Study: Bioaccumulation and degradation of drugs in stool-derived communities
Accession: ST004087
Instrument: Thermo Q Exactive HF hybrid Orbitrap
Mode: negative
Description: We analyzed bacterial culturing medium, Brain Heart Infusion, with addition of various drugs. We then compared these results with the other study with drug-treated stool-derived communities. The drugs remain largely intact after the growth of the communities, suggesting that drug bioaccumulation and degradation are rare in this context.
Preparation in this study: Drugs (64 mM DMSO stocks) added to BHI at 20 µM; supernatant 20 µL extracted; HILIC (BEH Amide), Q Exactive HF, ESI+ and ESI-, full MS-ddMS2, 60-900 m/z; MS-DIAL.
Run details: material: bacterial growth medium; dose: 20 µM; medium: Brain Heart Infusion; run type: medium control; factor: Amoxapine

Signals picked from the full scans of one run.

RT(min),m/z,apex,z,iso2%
2.22,185.165,3.9e5,-,-
2.22,230.067,3.5e5,-,-
2.22,164.796,3.5e5,-,-
2.22,651.326,2.8e5,-,-
2.22,274.141,2.6e5,-,-
2.22,285.146,2.4e5,-,-
2.22,168.832,2.2e5,-,-
2.22,246.044,1.8e5,-,-
2.22,74.535,1.5e5,-,-
2.23,564.260,1.4e6,1,32
2.23,417.218,8.4e5,-,-
2.23,453.195,7.0e5,-,-
2.23,136.891,5.5e5,-,-
2.23,174.946,3.5e5,-,-
2.23,428.189,3.5e5,-,-
2.23,219.008,3.0e5,-,-
2.23,360.178,2.1e5,-,-
2.23,154.868,1.6e5,-,-
2.23,248.104,1.5e5,-,-
2.23,197.973,1.4e5,-,-
2.23,290.139,6.7e5,-,-
2.23,70.945,5.7e5,-,-
2.23,429.182,4.7e5,-,-
2.23,72.942,4.6e5,-,-
2.23,140.975,4.5e5,-,-
2.23,326.115,4.3e5,-,-
2.23,372.144,4.0e5,-,-
2.23,195.976,3.7e5,-,-
2.23,193.979,2.6e5,-,-
2.23,261.055,2.5e5,-,-
2.23,328.113,2.5e5,-,-
2.23,264.099,2.5e5,-,-
2.23,144.969,2.5e5,-,-
2.23,89.969,2.5e5,-,-
2.23,172.957,2.0e5,-,-
2.23,135.894,2.0e5,-,-
2.23,292.136,2.0e5,-,-
2.23,78.958,1.6e5,-,-
2.23,581.226,1.5e5,-,-
2.23,139.998,1.4e5,-,-
2.24,82.971,1.2e6,-,-
2.24,368.102,5.9e5,-,-
2.24,327.135,5.2e5,-,-
2.24,142.972,5.0e5,-,-
2.24,332.126,5.0e5,-,-
2.24,87.972,3.4e5,-,-
2.24,279.099,3.3e5,-,-
2.24,123.949,1.9e5,-,-
2.24,363.112,1.9e5,-,-
2.24,198.954,1.6e5,-,-
2.25,329.127,1.0e6,1,37
2.25,227.069,6.5e5,-,-
2.25,265.083,2.1e5,-,-
2.25,156.847,2.0e5,-,-
2.26,200.067,9.5e5,-,-
2.26,328.094,9.0e5,-,-
2.26,221.024,7.5e5,-,-
2.26,488.262,6.6e5,-,-
2.26,238.041,6.5e5,-,-
2.26,170.056,6.1e5,-,-
2.26,373.177,5.3e5,-,-
2.26,215.082,4.4e5,-,-
2.26,290.104,3.9e5,-,-
2.26,319.094,3.1e5,-,-
2.26,183.082,2.6e5,-,-
2.26,425.193,2.0e5,-,-
2.26,286.141,1.3e6,-,-
2.26,405.155,1.2e6,1,33
2.26,182.031,1.2e6,-,-
2.26,369.178,1.2e6,-,-
2.26,245.114,1.1e6,-,-
2.26,205.839,1.0e6,-,-
2.26,217.030,7.5e5,-,-
2.26,370.154,6.9e5,-,-
2.26,527.192,6.4e5,-,-
2.26,362.185,6.4e5,-,-
2.26,300.157,6.4e5,-,-
2.26,334.177,6.2e5,-,-
2.26,247.049,5.9e5,-,-
2.26,167.001,5.8e5,-,-
2.26,152.002,5.5e5,-,-
2.26,231.098,5.3e5,-,-
2.26,423.181,4.9e5,-,-
2.26,164.002,4.9e5,-,-
2.26,228.037,4.7e5,-,-
2.26,221.033,4.5e5,-,-
2.26,254.067,4.3e5,-,-
2.26,257.114,4.1e5,-,-
2.26,330.167,4.0e5,-,-
2.26,483.247,3.6e5,-,-
2.26,449.181,3.0e5,-,-
2.26,247.076,2.9e5,-,-
2.26,209.833,2.9e5,-,-
2.26,309.109,2.7e5,-,-
2.26,159.029,2.6e5,-,-
2.26,197.857,2.4e5,-,-
2.26,386.157,2.4e5,-,-
2.26,212.056,2.4e5,-,-
2.26,328.152,2.3e5,-,-
2.26,415.202,2.2e5,-,-
2.26,462.246,2.2e5,-,-
2.26,285.157,1.9e5,-,-
2.26,195.860,1.9e5,-,-
2.26,245.078,1.8e5,-,-
2.26,302.066,1.7e5,-,-
2.26,217.083,1.7e5,-,-
2.26,105.018,1.6e5,-,-
2.26,200.092,1.6e5,-,-
2.26,451.178,1.6e5,-,-
2.26,223.109,1.5e5,-,-
2.26,188.092,1.5e5,-,-
2.26,494.262,1.4e5,-,-
2.26,333.167,1.4e5,-,-
2.26,479.264,1.4e5,-,-
2.26,443.287,1.3e5,-,-
2.27,117.018,1.5e6,-,-
2.27,252.057,8.3e5,-,-
2.27,215.067,6.1e5,-,-
2.27,158.082,5.8e5,-,-
2.27,231.932,4.8e5,-,-
2.27,316.151,4.0e5,-,-
2.27,132.867,3.2e5,-,-
2.27,252.112,3.1e5,-,-
2.27,134.865,2.5e5,-,-
2.27,112.040,2.3e5,-,-
2.27,172.097,1.7e5,-,-
2.28,421.204,1.5e6,-,-
2.28,314.209,1.2e6,-,-
2.28,466.230,4.4e5,-,-
2.28,457.163,3.8e5,-,-
2.28,293.140,2.7e5,-,-
2.28,184.072,8.7e5,-,-
2.28,279.012,8.4e5,-,-
2.28,407.172,4.0e5,-,-
2.28,95.807,3.0e5,-,-
2.28,116.050,3.0e5,-,-
2.28,196.072,2.9e5,-,-
2.28,253.094,2.7e5,-,-
2.28,362.974,2.6e5,-,-
2.28,95.809,2.3e5,-,-
2.28,222.088,1.3e5,-,-
2.29,467.191,1.3e6,1,-
2.29,445.129,1.1e6,-,-
2.29,406.118,9.8e5,-,-
2.29,238.004,9.6e5,-,-
2.29,551.320,5.7e5,1,-
2.29,360.977,5.6e5,-,-
2.29,165.068,4.9e5,-,-
2.29,120.927,4.9e5,-,-
2.29,241.038,4.6e5,-,-
2.29,210.077,4.0e5,-,-
2.29,405.927,4.0e5,-,-
2.29,240.001,3.8e5,-,-
2.29,249.088,3.7e5,-,-
2.29,208.113,3.2e5,-,-
2.29,236.104,2.8e5,-,-
2.29,321.966,2.1e5,-,-
2.29,310.002,2.0e5,-,-
2.29,325.000,1.8e5,-,-
2.30,417.226,9.7e5,1,-
2.30,454.967,5.3e5,-,-
2.30,574.041,3.9e5,-,-
2.30,535.029,2.8e5,-,-
2.30,163.482,2.4e5,-,-
2.30,164.663,2.3e5,-,-
2.30,62.008,2.2e5,-,-
2.30,538.929,2.0e5,-,-
2.30,543.190,2.0e5,-,-
2.30,62.009,1.9e5,-,-
2.30,551.154,1.9e5,-,-
2.30,292.075,1.8e5,-,-
2.30,291.146,1.2e6,1,-
2.30,499.917,8.0e5,-,-
2.30,242.078,4.4e5,-,-
2.30,238.131,4.0e5,-,-
2.30,583.879,3.7e5,-,-
2.30,288.084,3.5e5,-,-
2.30,342.178,2.8e5,-,-
2.30,501.916,2.6e5,-,-
2.30,375.108,1.6e5,-,-
2.30,312.193,1.3e5,-,-
2.31,337.152,3.2e5,-,-
2.31,288.851,2.3e5,-,-
2.31,667.841,2.0e5,-,-
2.31,384.154,1.7e5,-,-
2.32,464.805,1.3e6,1,38
2.32,291.099,1.1e6,1,-
2.32,363.179,9.7e5,-,-
2.32,397.246,6.6e5,1,-
2.32,298.010,6.2e5,-,-
2.32,431.230,5.1e5,1,-
2.32,410.170,3.5e5,-,-
2.32,383.242,3.4e5,-,-
2.32,549.895,3.2e5,-,-
2.32,333.122,2.5e5,-,-
2.32,634.727,2.5e5,-,-
2.32,153.032,2.3e5,-,-
2.32,375.060,2.0e5,-,-
2.32,300.135,1.9e5,-,-
2.32,456.775,1.4e5,-,-
2.32,800.652,1.4e5,-,-
2.32,151.061,1.5e6,1,-
2.32,261.125,1.4e6,-,-
2.32,299.138,1.0e6,-,-
2.32,548.767,8.7e5,-,-
2.32,247.112,7.7e5,1,-
2.32,381.972,7.6e5,-,-
2.32,425.204,6.4e5,1,-
2.32,409.184,5.5e5,1,-
2.32,465.933,4.6e5,-,-
2.32,550.765,4.4e5,-,-
2.32,632.728,4.4e5,-,-
2.32,370.815,2.9e5,-,-
2.32,633.856,2.5e5,-,-
2.32,131.084,2.5e5,-,-
2.32,439.220,2.2e5,-,-
2.32,345.086,2.0e5,-,-
2.32,176.092,1.9e5,-,-
2.32,279.084,1.9e5,-,-
2.32,454.776,1.8e5,-,-
2.32,716.691,1.8e5,-,-
2.32,383.970,1.6e5,-,-
2.32,282.156,1.4e5,-,-
2.33,197.066,6.9e5,-,-
2.33,293.151,6.8e5,-,-
2.33,200.067,4.6e5,-,-
2.33,224.115,3.4e5,-,-
2.33,170.057,3.4e5,-,-
2.33,468.148,2.3e5,-,-
2.33,211.082,1.5e5,-,-
2.34,243.062,6.1e5,-,-
2.34,429.218,5.1e5,1,-
2.34,538.738,1.9e5,-,-
2.34,243.171,1.3e5,-,-
2.34,141.066,1.3e5,-,-
2.35,311.102,1.0e6,1,10
2.35,318.158,9.6e5,-,-
2.35,310.151,5.7e5,1,-
2.35,332.165,4.8e5,-,-
2.35,364.163,3.4e5,-,-
2.35,196.947,2.0e5,-,-
2.35,389.194,1.9e5,-,-
2.35,372.813,1.7e5,-,-
2.35,333.178,5.4e5,-,-
2.35,287.173,4.5e5,-,-
2.35,237.099,3.5e5,-,-
2.35,395.063,1.8e5,-,-
2.36,185.045,4.2e5,-,-
2.36,228.137,2.3e5,-,-
2.36,232.119,1.5e5,-,-
2.36,498.203,1.4e5,-,-
2.37,360.131,7.7e5,-,-
2.37,190.928,7.0e5,-,-
2.37,357.215,6.8e5,-,-
2.37,229.083,6.1e5,-,-
2.37,364.188,5.3e5,1,-
2.37,210.125,4.3e5,-,-
2.37,362.176,3.6e5,-,-
2.37,180.899,2.6e5,-,-
2.37,263.117,2.5e5,-,-
2.37,229.050,2.1e5,-,-
2.37,147.066,2.0e5,-,-
2.37,113.007,1.9e5,-,-
2.37,218.103,1.8e5,-,-
2.37,346.162,1.8e5,-,-
2.37,94.980,1.8e5,-,-
2.37,359.979,1.6e5,-,-
2.37,477.283,1.6e5,-,-
2.37,136.076,1.5e5,-,-
2.37,260.071,1.5e5,-,-
2.37,456.182,1.4e5,-,-
2.37,171.077,1.4e5,-,-
2.37,172.097,1.4e5,-,-
2.37,461.241,1.3e5,-,-
2.37,428.251,1.3e5,-,-
2.37,231.992,1.3e5,-,-
2.37,239.078,1.3e5,-,-
2.37,136.909,1.3e5,-,-
2.38,113.024,1.3e6,1,-
2.38,527.248,1.2e6,1,-
2.38,265.989,1.1e6,-,-
2.38,256.059,8.0e5,-,-
2.38,143.034,7.6e5,-,-
2.38,361.107,6.1e5,-,-
2.38,336.170,5.5e5,-,-
2.38,210.088,5.2e5,-,-
2.38,406.105,5.1e5,-,-
2.38,348.160,4.9e5,-,-
2.38,480.257,4.6e5,1,-
2.38,61.987,4.5e5,-,-
2.38,201.088,4.5e5,-,-
2.38,448.231,4.4e5,-,-
2.38,401.241,4.2e5,-,-
2.38,172.061,4.1e5,-,-
2.38,360.099,4.1e5,-,-
2.38,131.034,3.7e5,-,-
2.38,128.071,3.7e5,-,-
2.38,537.305,3.6e5,-,-
2.38,491.194,3.4e5,1,-
2.38,377.194,3.3e5,-,-
2.38,284.071,3.1e5,-,-
2.38,267.986,3.1e5,-,-
2.38,334.178,2.9e5,-,-
2.38,242.052,2.8e5,-,-
2.38,194.012,2.7e5,-,-
2.38,258.056,2.7e5,-,-
2.38,231.099,2.4e5,-,-
2.38,94.994,2.4e5,-,-
2.38,274.023,2.2e5,-,-
2.38,492.258,2.1e5,-,-
2.38,399.189,2.0e5,-,-
2.38,385.246,2.0e5,-,-
2.38,454.268,2.0e5,-,-
2.38,317.021,2.0e5,-,-
2.38,240.099,2.0e5,-,-
2.38,286.141,1.9e5,-,-
2.38,338.167,1.8e5,-,-
2.38,390.152,1.7e5,-,-
2.38,415.256,1.7e5,-,-
2.38,160.841,1.7e5,-,-
2.38,500.225,1.7e5,-,-
2.38,424.122,1.6e5,-,-
2.38,289.141,1.6e5,-,-
2.38,409.165,1.5e5,-,-
2.38,183.041,1.4e5,-,-
2.38,206.057,1.3e5,-,-
2.38,284.125,1.4e6,1,-
2.38,266.088,1.1e6,-,-
2.38,254.067,6.7e5,1,-
2.38,189.040,5.3e5,-,-
2.38,366.046,4.3e5,-,-
2.38,350.172,4.0e5,1,-
2.38,220.082,3.4e5,-,-
2.38,275.089,3.3e5,-,-
2.38,272.125,3.0e5,-,-
2.38,354.126,2.3e5,-,-
2.38,149.045,2.2e5,-,-
2.38,311.108,2.2e5,-,-
2.38,235.072,2.1e5,-,-
2.38,174.077,2.1e5,-,-
2.38,615.315,2.0e5,-,-
2.38,429.272,1.9e5,-,-
2.38,74.024,1.7e5,-,-
2.38,352.165,1.7e5,-,-
2.38,243.146,1.5e5,-,-
2.38,336.153,1.4e5,-,-
2.39,174.040,1.3e6,-,-
2.39,120.037,1.2e6,-,-
2.39,296.099,1.1e6,1,-
2.39,279.135,9.3e5,1,-
2.39,551.284,8.6e5,1,-
2.39,68.995,7.7e5,-,-
2.39,545.284,7.5e5,1,-
2.39,356.183,7.1e5,-,-
2.39,201.124,6.4e5,-,-
2.39,119.010,5.7e5,-,-
2.39,819.428,5.3e5,1,-
2.39,399.164,5.2e5,-,-
2.39,364.128,5.1e5,1,27
2.39,387.150,4.2e5,-,-
2.39,283.069,4.1e5,-,-
2.39,313.114,3.7e5,1,-
2.39,501.305,3.7e5,-,-
2.39,201.051,3.6e5,-,-
2.39,453.236,3.4e5,-,-
2.39,371.230,3.3e5,-,-
2.39,427.256,3.2e5,-,-
2.39,395.167,3.1e5,-,-
2.39,324.193,2.9e5,-,-
2.39,159.029,2.2e5,-,-
2.39,521.278,2.1e5,-,-
2.39,440.252,2.0e5,-,-
2.39,130.115,2.0e5,-,-
2.39,112.962,1.9e5,-,-
2.39,211.072,1.8e5,-,-
2.39,452.215,1.5e5,-,-
2.39,445.169,1.3e5,-,-
2.40,188.056,8.6e5,-,-
2.40,393.200,6.9e5,-,-
2.40,202.072,4.9e5,-,-
2.40,420.235,1.8e5,-,-
2.40,152.048,1.3e5,-,-
2.40,534.297,3.7e5,-,-
2.40,367.154,3.2e5,-,-
2.40,514.325,2.3e5,-,-
2.40,525.305,1.7e5,-,-
2.40,634.329,1.5e5,-,-
2.40,253.120,1.3e5,-,-
2.41,130.014,1.3e6,-,-
2.41,226.131,6.8e5,-,-
2.41,146.938,4.2e5,-,-
2.41,272.137,1.3e5,-,-
2.42,400.170,1.4e6,1,-
2.42,573.362,1.1e6,1,-
2.42,502.325,9.2e5,1,-
2.42,335.183,4.0e5,-,-
2.42,417.199,3.6e5,-,-
2.42,431.288,3.5e5,-,-
2.42,157.061,3.5e5,-,-
2.42,298.177,2.2e5,-,-
